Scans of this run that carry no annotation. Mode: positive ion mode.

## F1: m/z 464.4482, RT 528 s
[
> 264.269 → 1000
> 252.271 → 247
> 98.984 → 170
> 115.058 → 170
> 253.210 → 160
> 216.180 → 155
> 264.076 → 155
> 236.236 → 150
> 265.279 → 134
> 171.139 → 129
]

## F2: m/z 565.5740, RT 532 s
[
> 310.312 → 1000
> 282.281 → 925
> 565.566 → 802
> 309.326 → 263
> 283.280 → 214
> 299.306 → 170
> 227.203 → 154
> 311.313 → 135
> 281.286 → 114
> 175.133 → 98
]

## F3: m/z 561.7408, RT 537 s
[
> 282.280 → 1000
> 310.313 → 937
> 299.304 → 137
> 327.339 → 121
> 281.296 → 105
> 309.331 → 104
> 311.318 → 101
> 283.287 → 93
> 559.383 → 89
> 117.091 → 75
]

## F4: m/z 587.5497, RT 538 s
[
> 587.549 → 1000
> 585.469 → 131
> 585.407 → 96
> 291.257 → 85
> 191.185 → 79
> 344.715 → 77
> 558.016 → 77
> 297.716 → 75
> 358.244 → 75
> 99.081 → 67
]

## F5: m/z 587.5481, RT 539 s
[
> 587.548 → 1000
> 585.426 → 151
> 203.128 → 116
> 117.090 → 106
> 81.070 → 94
> 249.155 → 94
> 146.113 → 92
> 584.400 → 92
> 195.152 → 87
> 585.904 → 84
]

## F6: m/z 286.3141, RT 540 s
[
> 286.313 → 1000
> 284.330 → 198
> 85.100 → 160
> 181.054 → 143
> 84.061 → 126
> 226.219 → 89
> 161.115 → 78
> 203.032 → 55
]

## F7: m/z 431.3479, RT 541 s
[
> 98.986 → 1000
> 151.076 → 148
> 429.293 → 111
> 165.086 → 68
> 183.218 → 63
> 167.065 → 62
> 267.179 → 57
> 80.975 → 49
> 198.017 → 49
> 193.083 → 48
]

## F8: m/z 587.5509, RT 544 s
[
> 587.549 → 1000
> 585.470 → 381
> 586.045 → 204
> 558.013 → 172
> 186.126 → 111
> 81.073 → 106
> 403.414 → 106
> 81.032 → 90
> 156.029 → 85
> 252.266 → 85
]

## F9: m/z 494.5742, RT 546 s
[
> 98.986 → 1000
> 270.320 → 234
> 187.034 → 161
> 435.350 → 161
> 267.198 → 109
> 267.172 → 106
> 454.339 → 103
> 255.233 → 94
> 269.300 → 94
> 457.337 → 91
]

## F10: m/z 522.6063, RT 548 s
[
> 190.902 → 1000
> 520.551 → 658
> 203.179 → 620
> 520.590 → 620
> 270.319 → 595
> 299.144 → 494
> 283.281 → 456
> 271.323 → 430
> 420.723 → 405
> 152.149 → 380
]

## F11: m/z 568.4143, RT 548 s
[
> 310.312 → 1000
> 282.280 → 933
> 565.565 → 891
> 566.568 → 430
> 311.316 → 248
> 327.338 → 209
> 283.284 → 176
> 281.297 → 169
> 299.309 → 155
> 309.327 → 135
]

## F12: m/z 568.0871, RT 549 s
[
> 310.311 → 1000
> 282.281 → 892
> 565.567 → 759
> 566.570 → 287
> 283.285 → 247
> 311.315 → 222
> 327.337 → 200
> 281.296 → 190
> 299.307 → 172
> 309.325 → 98
]

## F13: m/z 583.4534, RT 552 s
[
> 583.455 → 1000
> 581.441 → 883
> 117.094 → 236
> 580.554 → 158
> 581.373 → 153
> 186.127 → 136
> 300.258 → 122
> 283.264 → 116
> 244.166 → 111
> 282.277 → 110
]

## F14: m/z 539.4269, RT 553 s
[
> 539.430 → 1000
> 282.279 → 698
> 537.535 → 329
> 536.568 → 124
> 270.282 → 116
> 281.297 → 114
> 537.324 → 112
> 299.306 → 111
> 283.283 → 106
> 87.044 → 101
]

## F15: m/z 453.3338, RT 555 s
[
> 453.329 → 1000
> 187.037 → 667
> 247.242 → 132
> 98.985 → 114
> 216.944 → 111
> 353.238 → 108
> 153.127 → 96
> 188.046 → 96
> 85.029 → 88
> 150.014 → 85
]

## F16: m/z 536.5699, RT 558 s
[
> 536.574 → 1000
> 282.284 → 757
> 100.079 → 268
> 533.342 → 220
> 198.914 → 103
> 299.310 → 103
> 87.045 → 98
> 77.911 → 80
> 201.101 → 76
> 282.149 → 76
]

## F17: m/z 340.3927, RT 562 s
[
> 340.395 → 1000
> 338.344 → 93
> 251.209 → 60
> 95.089 → 58
> 142.116 → 54
> 153.015 → 49
> 327.201 → 46
> 240.229 → 40
> 338.778 → 39
> 303.273 → 37
]

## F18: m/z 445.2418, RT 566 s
[
> 445.242 → 1000
> 443.297 → 440
> 443.334 → 363
> 165.097 → 152
> 399.237 → 152
> 164.924 → 126
> 386.344 → 107
> 341.177 → 97
> 363.159 → 71
> 385.350 → 71
]

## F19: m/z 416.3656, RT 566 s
[
> 151.079 → 1000
> 416.363 → 838
> 400.221 → 145
> 283.188 → 114
> 177.118 → 110
> 123.084 → 103
> 152.085 → 103
> 161.097 → 103
> 359.235 → 100
> 133.107 → 97
]

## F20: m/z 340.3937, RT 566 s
[
> 340.396 → 1000
> 171.142 → 73
> 338.193 → 43
> 338.343 → 41
> 165.125 → 37
> 87.051 → 36
> 109.103 → 36
> 298.280 → 32
> 322.320 → 32
> 97.101 → 30
]

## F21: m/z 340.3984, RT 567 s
[
> 340.395 → 1000
> 338.343 → 120
> 338.377 → 56
> 85.101 → 41
> 129.167 → 36
> 226.222 → 33
> 189.146 → 32
> 139.147 → 28
> 338.115 → 25
]

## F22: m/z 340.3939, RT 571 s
[
> 340.395 → 1000
> 322.224 → 55
> 254.140 → 46
> 81.061 → 43
> 225.088 → 38
> 143.092 → 35
> 248.143 → 34
> 322.975 → 34
> 173.138 → 33
> 279.106 → 30
]

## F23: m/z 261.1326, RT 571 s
[
> 261.131 → 1000
> 121.059 → 73
> 235.041 → 61
> 243.891 → 50
> 164.106 → 48
> 175.079 → 39
> 161.137 → 35
]

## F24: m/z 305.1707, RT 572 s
[
> 303.137 → 1000
> 303.095 → 909
> 302.079 → 841
> 227.160 → 591
]

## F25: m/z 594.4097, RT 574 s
[
> 594.403 → 1000
> 592.348 → 139
> 247.245 → 116
> 299.260 → 116
> 577.139 → 116
> 283.264 → 103
> 575.362 → 103
> 591.568 → 103
> 87.046 → 100
> 145.105 → 100
]

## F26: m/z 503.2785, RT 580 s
[
> 503.282 → 1000
> 501.338 → 202
> 457.274 → 196
> 271.958 → 89
> 458.283 → 89
> 155.003 → 83
> 87.045 → 80
> 195.833 → 77
> 323.184 → 74
> 258.094 → 65
]

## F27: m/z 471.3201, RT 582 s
[
> 452.303 → 1000
> 259.129 → 973
> 469.294 → 919
> 468.266 → 892
> 468.546 → 838
> 427.316 → 757
> 233.802 → 730
> 408.251 → 676
> 465.860 → 622
> 469.405 → 622
]

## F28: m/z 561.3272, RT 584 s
[
> 561.329 → 1000
> 559.381 → 812
> 559.527 → 173
> 282.279 → 143
> 310.316 → 131
> 227.200 → 107
> 255.231 → 104
> 515.327 → 102
> 544.507 → 97
> 558.419 → 97
]

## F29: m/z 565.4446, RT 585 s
[
> 565.441 → 1000
> 563.335 → 179
> 562.325 → 111
> 282.282 → 89
> 563.284 → 54
> 283.281 → 49
> 326.261 → 46
> 479.775 → 41
> 544.517 → 39
> 109.102 → 38
]

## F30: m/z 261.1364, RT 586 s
[
> 261.133 → 1000
> 177.137 → 63
> 187.075 → 53
> 245.156 → 49
]

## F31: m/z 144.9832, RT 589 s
[
> 121.967 → 1000
> 144.982 → 695
> 131.961 → 159
> 121.989 → 58
]

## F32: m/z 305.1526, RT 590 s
[
> 303.142 → 1000
> 303.277 → 868
> 271.195 → 755
> 171.138 → 491
> 113.062 → 472
]

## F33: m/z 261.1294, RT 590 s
[
> 227.994 → 1000
> 241.155 → 800
> 191.863 → 600
> 246.050 → 578
> 219.063 → 511
> 175.075 → 422
]

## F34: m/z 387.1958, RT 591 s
[
> 387.201 → 1000
> 385.256 → 351
> 385.294 → 213
> 371.240 → 118
> 341.189 → 96
> 133.081 → 74
> 385.218 → 69
> 263.171 → 56
> 80.948 → 54
> 184.108 → 49
]

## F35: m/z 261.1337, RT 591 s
[
> 261.132 → 1000
> 175.066 → 65
]

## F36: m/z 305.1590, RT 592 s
[
> 305.155 → 1000
> 303.134 → 109
> 91.056 → 58
> 140.974 → 39
]

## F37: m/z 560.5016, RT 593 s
[
> 560.499 → 1000
> 513.334 → 57
> 79.055 → 51
> 557.421 → 51
> 87.050 → 50
> 138.139 → 48
> 225.197 → 46
> 343.170 → 46
> 123.093 → 44
> 307.695 → 42
]

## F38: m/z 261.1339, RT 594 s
[
> 261.132 → 1000
> 245.978 → 54
> 194.124 → 38
]

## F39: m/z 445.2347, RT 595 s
[
> 399.236 → 1000
> 443.297 → 990
> 400.240 → 604
> 226.117 → 323
> 359.021 → 323
> 443.452 → 323
> 235.124 → 312
> 341.198 → 302
> 107.968 → 271
> 442.915 → 271
]

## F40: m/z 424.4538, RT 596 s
[
> 424.449 → 1000
> 195.113 → 223
> 85.103 → 110
> 200.202 → 93
> 256.266 → 76
> 413.118 → 76
> 363.084 → 71
> 379.306 → 71
> 227.200 → 65
> 323.206 → 62
]

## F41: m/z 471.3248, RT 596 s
[
> 471.331 → 1000
> 469.350 → 149
> 240.155 → 133
> 233.185 → 111
> 315.210 → 111
> 441.842 → 104
> 469.326 → 104
> 177.106 → 95
> 468.353 → 95
> 452.373 → 85
]

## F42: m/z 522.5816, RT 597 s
[
> 264.266 → 1000
> 520.511 → 641
> 252.271 → 354
> 282.292 → 202
> 265.276 → 157
> 270.310 → 127
> 220.839 → 122
> 479.322 → 122
> 502.508 → 102
> 520.589 → 97
]

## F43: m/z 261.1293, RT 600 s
[
> 261.132 → 1000
> 176.072 → 76
> 133.074 → 49
> 175.063 → 49
> 90.973 → 36
> 259.284 → 35
]

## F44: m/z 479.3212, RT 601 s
[
> 479.328 → 1000
> 477.306 → 104
> 267.171 → 96
> 311.134 → 94
> 98.981 → 89
> 309.201 → 86
> 80.951 → 76
> 140.048 → 71
> 437.350 → 71
> 415.259 → 66
]

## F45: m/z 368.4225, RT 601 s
[
> 368.425 → 1000
> 366.417 → 126
> 334.284 → 95
> 265.174 → 52
> 350.167 → 44
]

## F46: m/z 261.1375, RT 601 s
[
> 175.066 → 1000
> 120.090 → 811
> 162.051 → 547
> 125.093 → 509
> 215.888 → 396
]

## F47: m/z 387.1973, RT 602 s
[
> 387.199 → 1000
> 385.260 → 525
> 341.187 → 301
> 283.161 → 100
> 385.176 → 86
> 333.299 → 62
> 301.157 → 55
> 218.922 → 53
> 301.059 → 49
> 208.238 → 41
]

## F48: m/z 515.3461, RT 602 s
[
> 381.813 → 1000
> 177.109 → 842
> 512.373 → 816
> 320.969 → 684
> 512.309 → 684
> 513.400 → 684
> 513.341 → 631
> 497.403 → 553
> 151.035 → 500
> 469.317 → 474
]

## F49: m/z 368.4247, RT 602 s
[
> 368.429 → 1000
> 366.400 → 125
> 168.076 → 92
> 161.132 → 60
> 175.149 → 60
> 199.178 → 54
> 324.376 → 52
> 123.116 → 48
> 309.124 → 46
> 366.312 → 42
]

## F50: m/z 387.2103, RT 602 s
[
> 341.197 → 1000
> 385.261 → 884
> 346.967 → 397
> 81.074 → 314
> 371.226 → 248
> 385.294 → 231
> 384.964 → 182
> 319.133 → 165
> 385.225 → 149
]

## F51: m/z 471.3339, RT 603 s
[
> 471.331 → 1000
> 468.549 → 122
> 469.280 → 75
> 468.481 → 73
> 306.143 → 67
> 86.032 → 57
> 247.111 → 50
> 408.241 → 42
> 443.299 → 41
> 433.301 → 37
]

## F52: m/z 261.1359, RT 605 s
[
> 261.132 → 1000
> 135.004 → 53
> 259.284 → 51
> 259.053 → 49
> 161.097 → 47
]

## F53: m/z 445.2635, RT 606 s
[
> 443.293 → 1000
> 399.246 → 330
> 443.332 → 309
> 440.191 → 142
> 164.152 → 97
> 275.056 → 94
> 442.324 → 94
> 402.008 → 87
> 117.093 → 73
> 442.959 → 62
]

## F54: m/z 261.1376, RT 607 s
[
> 175.057 → 1000
> 189.090 → 698
> 120.997 → 623
> 218.186 → 566
> 138.105 → 529
]

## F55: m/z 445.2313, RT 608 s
[
> 443.331 → 1000
> 443.301 → 548
> 399.241 → 473
> 400.233 → 246
> 443.260 → 212
> 428.976 → 192
> 442.282 → 185
> 203.029 → 178
> 296.189 → 178
> 421.965 → 178
]

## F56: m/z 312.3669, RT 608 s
[
> 312.364 → 1000
> 310.313 → 233
> 191.096 → 92
> 214.128 → 82
> 139.020 → 69
> 125.141 → 64
> 176.073 → 64
> 310.212 → 64
> 185.131 → 59
> 294.195 → 51
]

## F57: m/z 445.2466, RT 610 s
[
> 445.245 → 1000
> 443.301 → 630
> 400.257 → 163
> 399.238 → 136
> 127.071 → 73
> 207.134 → 71
> 386.981 → 68
> 187.038 → 63
> 272.173 → 58
> 429.000 → 56
]

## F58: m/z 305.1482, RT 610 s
[
> 143.134 → 1000
> 107.965 → 932
> 113.059 → 932
> 89.065 → 863
> 234.898 → 828
> 303.176 → 794
> 303.050 → 759
> 303.299 → 621
> 145.939 → 552
]

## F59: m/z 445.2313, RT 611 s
[
> 445.238 → 1000
> 443.303 → 551
> 400.243 → 101
> 90.975 → 79
> 165.093 → 79
> 442.673 → 77
> 443.413 → 66
> 308.005 → 60
> 262.217 → 55
> 399.234 → 55
]

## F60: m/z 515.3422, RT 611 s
[
> 472.206 → 1000
> 98.982 → 976
> 513.338 → 907
> 512.391 → 837
> 259.192 → 744
> 400.242 → 744
> 457.198 → 744
> 350.244 → 721
> 493.988 → 674
> 171.153 → 651
]

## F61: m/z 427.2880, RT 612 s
[
> 425.285 → 1000
> 412.291 → 889
> 177.094 → 689
> 230.006 → 667
> 191.075 → 623
> 83.087 → 600
> 147.084 → 578
> 365.182 → 467
> 139.092 → 422
> 381.309 → 356
]

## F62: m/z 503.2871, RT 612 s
[
> 503.283 → 1000
> 501.314 → 137
> 241.111 → 79
> 440.187 → 79
> 340.776 → 74
> 399.240 → 66
> 434.961 → 51
> 457.264 → 51
> 174.176 → 48
> 445.284 → 48
]

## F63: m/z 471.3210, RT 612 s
[
> 469.344 → 1000
> 469.193 → 732
> 468.546 → 642
> 173.135 → 567
> 211.098 → 478
> 468.342 → 448
> 101.072 → 403
> 467.541 → 358
> 134.089 → 313
> 205.099 → 269
]

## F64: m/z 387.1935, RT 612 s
[
> 385.258 → 1000
> 266.031 → 231
> 284.162 → 181
> 385.327 → 176
> 371.242 → 159
> 176.058 → 154
> 384.202 → 154
> 295.189 → 115
> 307.145 → 110
> 123.113 → 104
]

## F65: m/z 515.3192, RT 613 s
[
> 513.502 → 1000
> 469.313 → 921
> 469.774 → 784
> 244.009 → 745
> 82.950 → 627
> 181.164 → 627
> 188.104 → 568
> 353.241 → 568
> 256.266 → 529
> 216.095 → 490
]

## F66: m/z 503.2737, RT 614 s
[
> 457.270 → 1000
> 501.328 → 800
> 121.100 → 733
> 501.244 → 511
> 409.328 → 467
> 115.054 → 422
> 458.279 → 422
> 293.162 → 400
> 357.184 → 400
> 357.231 → 355
]

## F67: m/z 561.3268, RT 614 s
[
> 561.325 → 1000
> 559.376 → 750
> 559.517 → 421
> 310.309 → 135
> 457.275 → 123
> 471.799 → 110
> 515.283 → 105
> 458.288 → 103
> 536.875 → 98
> 321.110 → 90
]

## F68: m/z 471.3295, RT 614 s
[
> 471.329 → 1000
> 469.203 → 132
> 353.176 → 80
> 90.978 → 72
> 87.053 → 58
> 469.328 → 56
> 468.545 → 51
> 121.105 → 49
> 245.188 → 49
> 410.338 → 49
]

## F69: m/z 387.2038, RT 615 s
[
> 387.202 → 1000
> 385.295 → 199
> 341.195 → 168
> 385.256 → 85
> 283.152 → 59
> 185.036 → 54
> 258.898 → 50
> 298.139 → 45
> 345.037 → 45
> 89.071 → 40
]

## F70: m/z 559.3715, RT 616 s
[
> 87.047 → 1000
> 556.348 → 747
> 557.444 → 451
> 557.411 → 429
> 557.367 → 418
> 254.986 → 385
> 513.353 → 385
> 515.315 → 374
> 539.405 → 363
> 139.079 → 330
]

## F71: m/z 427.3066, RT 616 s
[
> 427.301 → 1000
> 90.974 → 147
> 267.273 → 97
> 380.338 → 89
> 296.205 → 80
> 85.031 → 74
> 231.127 → 67
> 425.287 → 58
> 203.112 → 54
> 324.319 → 43
]

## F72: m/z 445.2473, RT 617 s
[
> 445.242 → 1000
> 443.331 → 249
> 443.303 → 245
> 81.031 → 56
> 139.072 → 52
> 274.179 → 49
> 260.035 → 45
> 341.190 → 43
> 375.211 → 42
> 401.243 → 38
]

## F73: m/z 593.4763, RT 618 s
[
> 593.472 → 1000
> 590.560 → 94
> 590.395 → 91
> 573.367 → 57
> 523.288 → 50
> 590.498 → 49
> 184.892 → 47
> 542.284 → 47
> 425.019 → 46
> 310.341 → 44
]

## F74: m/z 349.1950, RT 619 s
[
> 347.176 → 1000
> 227.203 → 714
> 249.109 → 667
> 347.340 → 667
> 269.067 → 643
> 271.027 → 643
> 289.121 → 643
> 135.113 → 524
> 305.730 → 405
]

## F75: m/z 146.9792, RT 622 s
[
> 123.965 → 1000
> 133.961 → 247
> 146.981 → 149
]

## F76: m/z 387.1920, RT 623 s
[
> 385.258 → 1000
> 385.297 → 275
> 371.227 → 216
> 83.076 → 201
> 341.194 → 186
> 371.196 → 142
> 163.904 → 132
> 379.898 → 128
> 383.707 → 78
]

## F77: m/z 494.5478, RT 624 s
[
> 270.318 → 1000
> 492.274 → 1000
> 491.282 → 929
> 482.770 → 833
> 377.206 → 667
> 98.987 → 571
> 477.418 → 571
> 491.502 → 571
> 435.267 → 548
> 437.226 → 548
]

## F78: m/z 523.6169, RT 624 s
[
> 270.322 → 1000
> 511.169 → 846
> 520.305 → 846
> 353.826 → 769
> 133.087 → 750
> 215.132 → 711
> 282.289 → 692
> 521.358 → 673
> 479.324 → 654
> 110.104 → 615
]

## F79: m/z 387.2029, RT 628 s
[
> 387.198 → 1000
> 385.253 → 277
> 385.287 → 244
> 341.192 → 98
> 295.200 → 80
> 80.947 → 76
> 371.232 → 72
> 327.217 → 61
> 121.102 → 59
> 229.193 → 55
]

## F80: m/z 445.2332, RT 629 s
[
> 445.239 → 1000
> 443.295 → 508
> 443.335 → 374
> 399.232 → 108
> 299.148 → 77
> 400.240 → 77
> 233.174 → 70
> 200.001 → 63
> 403.126 → 63
> 360.152 → 46
]

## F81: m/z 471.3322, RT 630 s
[
> 471.328 → 1000
> 468.543 → 112
> 469.225 → 66
> 429.180 → 62
> 330.846 → 60
> 460.304 → 58
> 116.081 → 48
> 468.433 → 46
> 415.773 → 42
> 469.313 → 42
]

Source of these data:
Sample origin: Homo sapiens
Mass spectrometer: maXis
Study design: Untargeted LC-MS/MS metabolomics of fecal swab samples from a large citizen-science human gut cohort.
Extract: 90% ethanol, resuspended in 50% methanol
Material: feces
Study: AmericanGut3K dataset
Keywords: Fecal
Repository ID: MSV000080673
